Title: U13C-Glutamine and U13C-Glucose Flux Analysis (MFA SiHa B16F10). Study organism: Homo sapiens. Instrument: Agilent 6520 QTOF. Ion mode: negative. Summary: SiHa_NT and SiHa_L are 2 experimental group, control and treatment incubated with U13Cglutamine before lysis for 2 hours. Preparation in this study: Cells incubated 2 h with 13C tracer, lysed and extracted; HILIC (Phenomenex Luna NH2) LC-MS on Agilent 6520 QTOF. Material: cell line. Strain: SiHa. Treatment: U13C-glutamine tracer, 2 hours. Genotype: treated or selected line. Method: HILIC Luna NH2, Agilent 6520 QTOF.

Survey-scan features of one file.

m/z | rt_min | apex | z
699.804 | 21.39 | 2.0e3 | -
177.037 | 21.39 | 1.4e3 | -
296.886 | 21.39 | 1.0e3 | -
436.970 | 21.41 | 2.7e3 | -
212.912 | 21.41 | 2.4e3 | -
256.960 | 21.41 | 1.0e3 | -
620.826 | 21.41 | 1.0e3 | -
264.011 | 21.42 | 1.8e3 | -
382.906 | 21.42 | 1.2e3 | -
562.839 | 21.44 | 1.3e3 | -
350.910 | 21.44 | 1.2e3 | -
248.869 | 21.47 | 1.4e3 | -
285.095 | 21.47 | 1.3e3 | -
416.268 | 21.47 | 1.2e3 | -
674.801 | 21.47 | 1.1e3 | -
176.977 | 21.47 | 1.1e3 | -
272.938 | 21.49 | 1.3e3 | -
235.921 | 21.49 | 1.1e3 | -
276.881 | 21.52 | 2.2e3 | -
271.882 | 21.52 | 1.5e3 | -
516.823 | 21.52 | 1.5e3 | -
372.969 | 21.52 | 1.2e3 | -
285.099 | 21.54 | 1.6e3 | -
311.089 | 21.54 | 1.3e3 | -
193.055 | 21.54 | 1.2e3 | -
350.858 | 21.54 | 1.1e3 | -
956.974 | 21.54 | 1.0e3 | -
880.015 | 21.56 | 1.1e3 | -
356.847 | 21.56 | 1.1e3 | -
459.831 | 21.57 | 1.4e3 | -
311.092 | 21.57 | 1.1e3 | -
408.829 | 21.59 | 1.7e3 | -
492.801 | 21.59 | 1.4e3 | -
350.915 | 21.59 | 1.1e3 | -
312.837 | 21.61 | 1.4e3 | -
373.864 | 21.61 | 1.3e3 | -
196.997 | 21.61 | 1.2e3 | -
211.915 | 21.61 | 1.2e3 | -
208.936 | 21.62 | 1.3e3 | -
475.302 | 21.62 | 1.1e3 | -
460.968 | 21.62 | 1.0e3 | -
313.901 | 21.62 | 9.9e2 | -
390.813 | 21.64 | 1.4e3 | -
272.091 | 21.64 | 1.2e3 | -
345.011 | 21.66 | 1.4e3 | -
312.986 | 21.67 | 2.6e3 | -
175.958 | 21.67 | 1.2e3 | -
314.884 | 21.71 | 1.8e3 | -
195.036 | 21.71 | 1.6e3 | -
286.913 | 21.71 | 1.6e3 | -
698.758 | 21.71 | 1.0e3 | -
356.995 | 21.72 | 2.3e3 | -
308.078 | 21.72 | 1.9e3 | -
308.838 | 21.72 | 1.4e3 | -
674.786 | 21.72 | 1.1e3 | -
356.849 | 21.72 | 1.1e3 | -
272.934 | 21.74 | 1.5e3 | -
332.878 | 21.74 | 1.4e3 | -
177.038 | 21.74 | 1.4e3 | -
433.295 | 21.74 | 1.2e3 | -
358.881 | 21.74 | 1.1e3 | -
486.674 | 21.76 | 1.7e3 | -
598.825 | 21.76 | 1.2e3 | -
196.993 | 21.76 | 1.1e3 | -
551.816 | 21.77 | 1.6e3 | -
150.942 | 21.77 | 1.5e3 | -
255.232 | 21.77 | 9.9e2 | -
314.879 | 21.79 | 1.7e3 | -
248.870 | 21.79 | 1.6e3 | -
392.847 | 21.79 | 1.3e3 | -
198.956 | 21.79 | 1.1e3 | -
368.807 | 21.79 | 1.1e3 | -
319.891 | 21.81 | 1.9e3 | -
672.761 | 21.81 | 1.1e3 | -
473.289 | 21.81 | 1.0e3 | -
974.348 | 21.81 | 1.0e3 | -
543.850 | 21.82 | 1.3e3 | -
408.827 | 21.84 | 2.2e3 | -
276.928 | 21.84 | 1.6e3 | -
733.765 | 21.84 | 1.1e3 | -
516.823 | 21.86 | 1.6e3 | -
492.794 | 21.86 | 1.2e3 | -
556.808 | 21.86 | 1.1e3 | -
265.005 | 21.86 | 1.1e3 | -
417.873 | 21.86 | 1.1e3 | -
271.094 | 21.87 | 1.1e3 | -
272.090 | 21.89 | 1.3e3 | -
438.890 | 21.91 | 1.2e3 | -
252.924 | 21.91 | 9.8e2 | -
416.271 | 21.92 | 1.1e3 | -
358.000 | 21.92 | 1.0e3 | -
312.836 | 21.94 | 1.4e3 | -
438.883 | 21.94 | 1.2e3 | -
248.973 | 21.94 | 9.8e2 | -
350.914 | 21.96 | 1.4e3 | -
508.801 | 21.96 | 1.0e3 | -
400.863 | 21.97 | 1.9e3 | -
557.173 | 21.97 | 1.1e3 | -
249.019 | 21.97 | 1.0e3 | -
434.830 | 21.97 | 1.0e3 | -
